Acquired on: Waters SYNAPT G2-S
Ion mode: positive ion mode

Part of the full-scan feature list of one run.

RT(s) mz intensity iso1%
9 353.0828 2.2e3 -
16 537.3950 5.3e4 36
16 553.3713 3.2e4 34
16 515.4124 6.9e3 -
17 663.4550 6.1e3 -
17 237.0798 4.1e3 -
18 641.5109 7.3e3 58
18 355.0709 7.1e3 -
18 930.8488 6.3e3 -
18 657.4855 5.7e3 -
18 655.4691 5.6e3 -
18 516.4231 5.0e3 -
18 735.5210 3.4e3 -
18 429.0897 3.3e3 -
19 694.6340 6.2e4 42
19 551.5036 2.0e4 41
19 393.2031 1.9e4 38
19 523.4724 1.6e4 43
19 549.4874 1.5e4 41
19 537.4880 1.5e4 37
19 486.2467 1.5e4 48
19 745.3641 1.3e4 40
19 603.5349 1.3e4 46
19 577.5187 1.2e4 38
19 601.5191 1.1e4 40
19 615.4967 1.1e4 46
19 579.2912 1.0e4 56
19 589.4811 9.3e3 -
19 506.2425 9.0e3 49
19 931.4527 8.9e3 -
19 575.5038 8.8e3 58
19 591.4961 8.7e3 -
19 639.4966 8.3e3 48
19 300.1575 7.9e3 -
19 682.6326 7.7e3 -
19 643.5267 7.2e3 -
19 932.8622 7.2e3 -
19 563.5030 6.5e3 -
19 904.8321 6.3e3 62
19 577.4811 5.9e3 -
19 605.4557 5.8e3 -
19 672.3353 5.6e3 -
19 565.5183 5.4e3 -
19 384.3197 4.7e3 -
19 600.5083 4.6e3 -
19 906.8453 4.5e3 -
19 570.2652 3.7e3 -
19 561.4889 3.5e3 -
19 371.1019 3.5e3 -
20 550.6290 1.8e5 40
20 668.6176 5.4e4 38
20 680.6182 1.5e4 45
20 617.5133 1.3e4 44
20 339.2896 1.2e4 -
20 535.4719 8.7e3 -
20 579.5346 8.5e3 -
20 599.2880 8.4e3 -
20 535.3497 8.1e3 -
20 619.5258 6.8e3 -
20 547.4722 6.3e3 -
20 971.4506 5.9e3 -
20 413.1977 5.8e3 -
20 312.2982 5.6e3 -
20 575.4650 5.6e3 -
20 607.4702 5.5e3 -
20 603.4973 5.5e3 -
20 751.4866 5.2e3 -
20 467.4097 5.0e3 -
20 473.3997 4.5e3 -
20 566.3928 3.5e3 -
22 666.6034 1.1e5 44
22 522.5978 7.3e4 40
22 640.5876 6.3e4 42
22 692.6192 5.0e4 49
22 411.3991 2.3e4 35
22 309.2792 2.1e4 23
22 549.4132 2.0e4 34
22 654.6030 1.7e4 43
22 626.5724 1.4e4 40
22 548.6134 1.1e4 44
22 652.5876 1.0e4 -
22 511.3201 8.2e3 -
22 483.3688 7.3e3 -
22 299.2592 7.3e3 -
22 637.4188 7.2e3 -
22 587.5044 6.9e3 -
22 563.4656 6.5e3 -
22 561.4502 6.4e3 -
22 453.3607 6.3e3 -
22 425.3279 6.0e3 -
22 678.6034 5.9e3 -
22 467.3748 5.9e3 -
22 587.4661 5.7e3 -
22 411.3483 5.7e3 -
22 536.6134 5.1e3 -
22 469.3551 5.1e3 -
22 677.4804 5.0e3 -
22 488.3945 5.0e3 -
22 785.3705 4.5e3 -
22 409.3309 4.3e3 -
22 281.2470 4.1e3 -
22 149.1330 4.1e3 -
22 601.4814 4.0e3 -
22 700.5573 4.0e3 -
22 353.2276 3.9e3 -
22 692.3318 3.7e3 -
22 603.4433 3.7e3 -
23 338.3426 3.4e4 26
23 638.5724 2.3e4 44
23 244.2641 1.7e4 -
23 612.5563 1.7e4 44
23 437.1942 1.7e4 33
23 494.5669 1.2e4 -
23 284.2954 1.1e4 -
23 539.3513 1.1e4 -
23 664.5878 1.1e4 47
23 360.3242 1.1e4 -
23 661.4832 9.9e3 -
23 414.4314 9.8e3 -
23 637.4107 9.5e3 -
23 645.5057 8.9e3 -
23 721.4762 8.4e3 -
23 352.1940 8.3e3 -
23 433.3802 7.7e3 -
23 725.5302 7.4e3 -
23 310.3110 6.9e3 -
23 272.2955 6.0e3 -
23 449.3614 5.8e3 -
23 669.9660 5.7e3 -
23 620.1609 5.7e3 -
23 640.9471 5.5e3 -
23 675.5151 5.3e3 -
23 723.4914 5.1e3 -
23 611.9253 5.0e3 -
23 497.3834 5.0e3 -
23 119.0861 4.8e3 -
23 503.2697 4.7e3 -
23 485.3048 4.6e3 -
23 633.5078 4.6e3 -
23 465.3097 4.6e3 -
23 419.3163 4.6e3 -
23 331.1229 4.5e3 -
23 439.3802 4.4e3 -
23 368.3406 4.4e3 -
23 523.3893 4.3e3 -
23 339.1586 4.2e3 -
23 853.5856 4.2e3 -
23 297.1519 4.1e3 -
24 301.1419 1.7e4 -
24 453.1681 1.4e4 -
24 415.2126 1.4e4 35
24 308.2953 9.9e3 -
24 167.9943 9.7e3 -
24 312.3269 7.8e3 -
24 182.1909 7.2e3 -
24 460.2743 5.2e3 -
24 324.2295 4.9e3 -
24 369.3846 3.7e3 -
25 277.2155 3.8e3 -
27 487.1984 6.1e3 -
29 879.7433 2.5e3 -
31 235.1698 2.9e3 -
32 337.2391 4.7e3 -
32 395.1963 2.7e3 -
34 258.2465 4.2e3 -
34 595.3707 2.7e3 -
36 347.1903 2.5e3 -
38 351.2252 3.0e3 -
38 293.1101 2.8e3 -
38 244.2354 2.6e3 -
40 366.2722 5.1e3 -
40 503.3071 2.7e3 -
40 385.2635 2.6e3 -
40 307.1939 2.5e3 -
41 525.2889 3.0e3 -
41 673.3754 2.9e3 -
41 659.4003 2.9e3 -
41 577.1096 2.8e3 -
41 735.5215 2.7e3 -
41 326.3788 2.5e3 -
41 419.3156 2.4e3 -
42 1029.4885 2.4e3 -
42 754.5527 2.3e3 -
43 468.3888 3.0e3 -
43 339.2206 2.4e3 -
44 637.4010 4.1e3 -
44 460.1828 2.4e3 -
44 520.3338 2.3e3 -
44 427.2122 2.2e3 -
46 521.8835 2.6e3 -
46 269.2674 2.5e3 -
47 372.3317 2.5e3 -
48 363.1971 2.9e3 -
48 790.5892 2.8e3 -
48 450.2671 2.8e3 -
48 331.1555 2.6e3 -
48 214.9181 2.5e3 -
48 337.2062 2.4e3 -
50 667.4234 3.4e3 -
51 614.4875 2.6e3 -
53 430.2440 3.0e3 -
53 751.4863 2.8e3 -
54 569.3159 2.8e3 -
54 561.3984 2.6e3 -
55 258.2459 4.1e3 -
55 398.2735 2.9e3 -
55 338.1840 2.4e3 -
55 700.5575 2.2e3 -
55 425.2896 2.2e3 -
56 411.3281 3.4e3 -
56 483.3427 2.9e3 -
56 467.2526 2.8e3 -
56 251.2376 2.4e3 -
57 708.4498 2.9e3 -
57 547.2334 2.8e3 -
57 497.3115 2.7e3 -
57 853.5862 2.6e3 -
57 298.3474 2.4e3 -
57 762.3917 2.2e3 -
59 637.4092 4.3e3 -
59 747.4902 3.3e3 -
59 805.4953 2.9e3 -
60 371.2933 2.9e3 -
60 399.3263 2.7e3 -
60 299.1124 2.4e3 -
61 513.3493 3.3e3 -
61 385.2625 2.6e3 -
62 560.2798 3.0e3 -
62 512.3407 2.8e3 -
62 399.2774 2.5e3 -
62 466.3173 2.4e3 -
62 171.1000 2.3e3 -
63 383.2530 3.8e3 -
63 368.3399 2.3e3 -
64 403.2250 3.9e3 -
64 415.2541 2.9e3 -
64 525.2886 2.8e3 -
64 697.4389 2.6e3 -
64 312.2978 2.5e3 -
65 257.1453 3.1e3 -
65 433.3793 2.6e3 -
65 485.3030 2.6e3 -
65 401.2649 2.6e3 -
66 353.2246 3.9e3 -
66 507.4256 3.3e3 -
66 848.6317 2.5e3 -
66 214.9181 2.3e3 -
66 431.1273 2.3e3 -
66 578.3750 2.2e3 -
68 516.4260 2.7e3 -
68 569.3170 2.5e3 -
68 638.9698 2.4e3 -
69 415.2343 3.1e3 -
69 441.3262 3.0e3 -
69 708.4496 2.7e3 -
69 790.5889 2.6e3 -
70 371.2416 2.6e3 -
70 367.1463 2.4e3 -
71 535.3314 3.6e3 -
71 437.2082 2.6e3 -
71 561.3978 2.6e3 -
72 721.4346 3.1e3 -
72 326.3787 2.8e3 -
72 614.4852 2.6e3 -
72 723.0527 2.6e3 -
72 339.2520 2.6e3 -
72 460.1824 2.4e3 -
72 575.4657 2.3e3 -
73 501.3774 2.6e3 -
74 411.2473 4.0e3 -
75 617.4605 3.0e3 -
75 698.4860 2.8e3 -
75 307.1936 2.6e3 -
75 297.1518 2.5e3 -
78 413.2951 3.9e3 -
78 421.2671 2.9e3 -
78 449.7919 2.6e3 -
78 606.9697 2.5e3 -
79 415.2509 4.0e3 -
79 178.0912 2.6e3 -
80 401.2188 3.8e3 -
80 423.3105 3.0e3 -
80 566.3885 2.4e3 -
81 637.4155 5.0e3 -
81 691.4271 3.7e3 -
81 677.4826 3.1e3 -
81 399.2798 3.1e3 -
81 286.2769 2.8e3 -
81 337.2359 2.5e3 -
82 395.1959 3.1e3 -
82 481.3998 3.0e3 -
82 324.2291 2.6e3 -
82 747.4897 2.5e3 -
83 325.1618 3.0e3 -
83 503.3089 2.7e3 -
83 331.1560 2.5e3 -
83 300.1576 2.5e3 -
84 599.2885 3.2e3 -
84 356.2264 2.7e3 -
84 430.2440 2.6e3 -
84 751.4831 2.6e3 -
84 411.3483 2.5e3 -
84 135.1173 2.4e3 -
85 383.2123 3.1e3 -
85 700.5573 2.6e3 -
85 790.5901 2.5e3 -
85 460.2786 2.4e3 -
85 482.2923 2.3e3 -
87 481.3283 3.6e3 -
87 333.1445 3.1e3 -
87 469.3542 2.7e3 -
88 371.2937 3.3e3 -
88 791.4745 2.9e3 -
88 450.3760 2.6e3 -
88 655.4683 2.5e3 -
89 327.2187 4.8e3 -
89 411.2486 3.8e3 -
89 507.4293 3.5e3 -
90 488.3946 2.3e3 -
91 566.3554 3.3e3 -
91 638.9703 2.5e3 -
91 377.2669 2.4e3 -
91 399.3267 2.2e3 -
92 422.3419 2.3e3 -
93 524.4763 2.7e3 -
93 339.2518 2.3e3 -
93 334.3388 2.2e3 -
94 637.4060 6.2e3 -
94 353.2238 4.1e3 -
94 257.1452 2.7e3 -
94 395.1958 2.5e3 -
94 419.3157 2.4e3 -
96 441.3261 3.3e3 -
96 667.9901 2.9e3 -
96 338.1842 2.4e3 -
96 443.2580 2.4e3 -
96 449.7917 2.3e3 -
97 371.2424 2.5e3 -
97 298.3470 2.4e3 -
98 411.2460 4.2e3 -
98 258.2474 3.9e3 -
98 608.3942 3.2e3 -
98 363.1976 2.9e3 -
98 411.3484 2.2e3 -
99 307.1938 2.5e3 -
99 516.4252 2.4e3 -
100 599.2880 2.8e3 -
100 501.3779 2.6e3 -
101 553.8830 2.6e3 -
101 431.1275 2.3e3 -
101 355.0712 2.3e3 -
102 511.3127 3.1e3 -
102 606.9690 2.5e3 -
102 561.3970 2.4e3 -
102 244.2350 2.3e3 -
102 443.3350 2.3e3 -
102 312.2977 2.2e3 -
103 415.2522 3.6e3 -
106 529.3499 2.6e3 -
106 561.4504 2.2e3 -
109 607.4710 2.2e3 -
113 599.0908 2.1e3 -
115 307.1945 2.3e3 -
